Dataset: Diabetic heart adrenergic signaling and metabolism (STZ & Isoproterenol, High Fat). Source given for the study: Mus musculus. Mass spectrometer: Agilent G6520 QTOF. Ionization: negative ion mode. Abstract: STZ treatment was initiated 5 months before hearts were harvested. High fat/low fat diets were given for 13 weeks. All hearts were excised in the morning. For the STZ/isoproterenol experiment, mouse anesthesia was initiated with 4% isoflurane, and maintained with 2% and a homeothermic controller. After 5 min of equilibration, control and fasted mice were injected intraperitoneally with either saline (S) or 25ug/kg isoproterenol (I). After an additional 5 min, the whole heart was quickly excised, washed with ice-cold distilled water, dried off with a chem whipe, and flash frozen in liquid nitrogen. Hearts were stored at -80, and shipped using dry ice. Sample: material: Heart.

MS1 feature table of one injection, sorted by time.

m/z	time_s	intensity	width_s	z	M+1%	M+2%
94.926	600	1.5e3	30	-	-	-
234.921	600	7.4e2	18	-	-	-
312.911	600	7.3e2	8	-	-	-
196.904	601	9.4e2	36	-	-	-
132.914	601	8.7e2	8	-	-	-
266.806	601	7.5e2	10	-	-	-
461.270	601	7.0e2	17	-	-	-
367.245	602	1.2e3	52	-	-	-
150.886	602	1.0e3	12	-	-	-
135.896	602	9.9e2	46	-	-	-
444.138	602	9.2e2	32	-	-	-
214.914	602	7.4e2	14	-	-	-
136.935	603	1.4e3	159	-	-	-
339.036	603	1.3e3	33	-	-	-
177.039	603	9.8e2	16	-	-	-
291.098	603	6.9e2	14	-	-	-
263.005	604	7.6e2	11	-	-	-
316.064	605	7.0e2	38	-	-	-
208.072	606	1.1e3	52	-	-	-
240.884	606	1.0e3	52	-	-	-
304.858	607	1.1e3	22	-	-	-
94.981	607	7.3e2	32	-	-	-
285.097	609	1.3e3	10	-	-	-
233.043	610	1.4e3	9	-	-	-
263.009	610	7.3e2	7	-	-	-
198.957	611	1.0e3	12	-	-	-
228.932	611	9.9e2	27	-	-	-
120.038	611	8.1e2	25	-	-	-
193.054	611	7.7e2	9	-	-	-
421.227	612	8.1e2	54	-	-	-
238.888	613	1.3e3	15	-	-	-
235.000	613	7.9e2	11	-	-	-
173.959	614	7.5e2	56	-	-	-
198.961	615	1.0e3	9	-	-	-
326.034	615	8.8e2	10	-	-	-
288.903	615	8.7e2	10	-	-	-
290.066	615	7.3e2	47	-	-	-
638.211	615	7.2e2	46	-	-	-
138.943	616	8.2e2	28	-	-	-
276.051	619	1.3e3	39	-	-	-
